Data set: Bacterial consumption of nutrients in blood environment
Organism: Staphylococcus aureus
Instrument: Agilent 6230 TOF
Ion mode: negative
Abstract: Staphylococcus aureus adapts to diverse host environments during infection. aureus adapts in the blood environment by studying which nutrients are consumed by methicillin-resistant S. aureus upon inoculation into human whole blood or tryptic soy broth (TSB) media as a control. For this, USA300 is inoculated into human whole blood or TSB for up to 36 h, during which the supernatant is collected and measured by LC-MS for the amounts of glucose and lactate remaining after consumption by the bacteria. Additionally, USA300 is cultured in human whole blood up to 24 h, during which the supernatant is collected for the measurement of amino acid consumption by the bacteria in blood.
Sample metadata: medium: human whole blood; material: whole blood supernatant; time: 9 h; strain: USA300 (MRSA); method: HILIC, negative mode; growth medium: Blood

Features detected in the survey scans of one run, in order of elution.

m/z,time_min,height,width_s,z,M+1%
804.755,12.34,6.0e3,40,-,-
308.925,12.35,1.3e4,23,-,-
388.880,12.35,9.5e3,44,-,-
632.815,12.37,1.8e4,39,1,25
674.802,12.37,1.0e4,49,-,-
700.799,12.37,7.8e3,46,-,-
648.799,12.37,7.1e3,63,-,-
586.822,12.37,7.0e3,69,-,-
538.831,12.39,1.5e4,37,-,-
408.872,12.39,1.3e4,39,-,-
690.783,12.39,6.3e3,30,-,-
502.858,12.40,2.9e4,43,-,-
564.829,12.40,2.4e4,34,1,21
606.816,12.40,1.5e4,46,-,-
570.844,12.40,1.4e4,51,-,-
668.790,12.40,1.1e4,36,-,-
694.788,12.40,9.9e3,38,1,41
652.807,12.40,9.1e3,38,-,-
736.774,12.42,8.6e3,42,-,-
198.922,12.42,8.4e3,14,-,-
216.951,12.42,7.4e3,22,-,-
137.873,12.42,6.2e3,33,-,-
192.890,12.44,1.4e4,12,-,-
146.901,12.44,8.0e3,15,-,-
326.757,12.44,6.0e3,6,-,-
144.916,12.45,1.4e4,6,-,-
183.859,12.45,1.0e4,29,-,-
328.880,12.45,7.1e3,9,-,-
330.915,12.47,6.4e3,13,-,-
622.809,12.49,7.2e3,35,-,-
424.890,12.49,6.0e3,7,-,-
175.959,12.52,1.9e4,53,-,-
346.899,12.52,6.4e3,34,-,-
126.880,12.52,6.3e3,45,-,-
658.816,12.52,6.2e3,21,-,-
656.878,12.54,1.1e4,134,-,-
516.850,12.55,6.9e3,43,-,-
528.859,12.57,7.4e3,28,-,-
658.810,12.57,6.4e3,14,-,-
262.937,12.59,8.7e3,8,-,-
542.846,12.59,7.0e3,45,-,-
412.892,12.62,1.3e4,45,-,-
272.950,12.64,1.3e4,5,-,-
132.920,12.64,6.0e3,12,-,-
416.875,12.64,6.0e3,15,-,-
1037.991,12.65,9.7e3,31,-,-
610.823,12.65,6.7e3,53,-,-
141.986,12.67,7.3e3,18,-,-
414.888,12.69,9.8e3,42,-,-
612.827,12.69,8.6e3,53,-,-
136.986,12.70,1.2e4,21,-,-
388.893,12.72,9.3e3,6,-,-
544.844,12.72,9.3e3,60,-,-
396.910,12.72,7.4e3,22,-,-
424.899,12.72,7.4e3,8,-,-
456.872,12.72,5.9e3,15,-,-
110.984,12.74,1.8e4,29,-,-
386.896,12.74,1.3e4,43,-,-
189.959,12.74,1.1e4,25,-,-
182.977,12.74,8.7e3,25,-,-
508.867,12.74,8.2e3,19,-,-
234.945,12.74,7.0e3,47,-,-
454.877,12.74,6.2e3,12,-,-
378.139,12.74,6.0e3,12,-,-
258.937,12.75,1.7e4,46,-,-
480.871,12.75,6.7e3,40,-,-
638.821,12.75,6.2e3,48,-,-
482.870,12.77,7.6e3,27,-,-
450.869,12.77,7.1e3,24,-,-
474.865,12.77,5.9e3,17,-,-
308.933,12.79,1.8e4,50,-,-
350.922,12.79,1.2e4,39,-,-
268.938,12.79,1.2e4,39,-,-
186.964,12.79,1.1e4,27,-,-
146.963,12.79,9.1e3,12,-,-
184.950,12.79,8.7e3,22,-,-
84.985,12.79,7.1e3,22,-,-
276.985,12.79,6.2e3,12,-,-
190.953,12.80,1.8e4,28,-,-
388.897,12.80,1.1e4,17,-,-
205.957,12.80,1.1e4,35,-,-
278.954,12.80,7.0e3,10,-,-
144.926,12.82,1.1e4,8,-,-
396.902,12.82,7.4e3,9,-,-
398.895,12.82,6.2e3,12,-,-
307.936,12.82,5.9e3,22,-,-
272.944,12.84,1.7e4,10,-,-
362.918,12.84,9.0e3,10,-,-
522.841,12.84,6.0e3,20,-,-
346.906,12.85,1.0e4,34,-,-
224.944,12.85,9.5e3,11,-,-
416.881,12.85,7.2e3,15,-,-
496.852,12.85,6.6e3,10,-,-
194.965,12.87,9.2e3,19,-,-
283.936,12.87,7.9e3,50,-,-
482.864,12.87,7.4e3,9,-,-
257.951,12.87,7.3e3,28,-,-
492.856,12.87,6.8e3,22,-,-
402.895,12.89,1.0e4,26,-,-
262.948,12.89,9.1e3,14,-,-
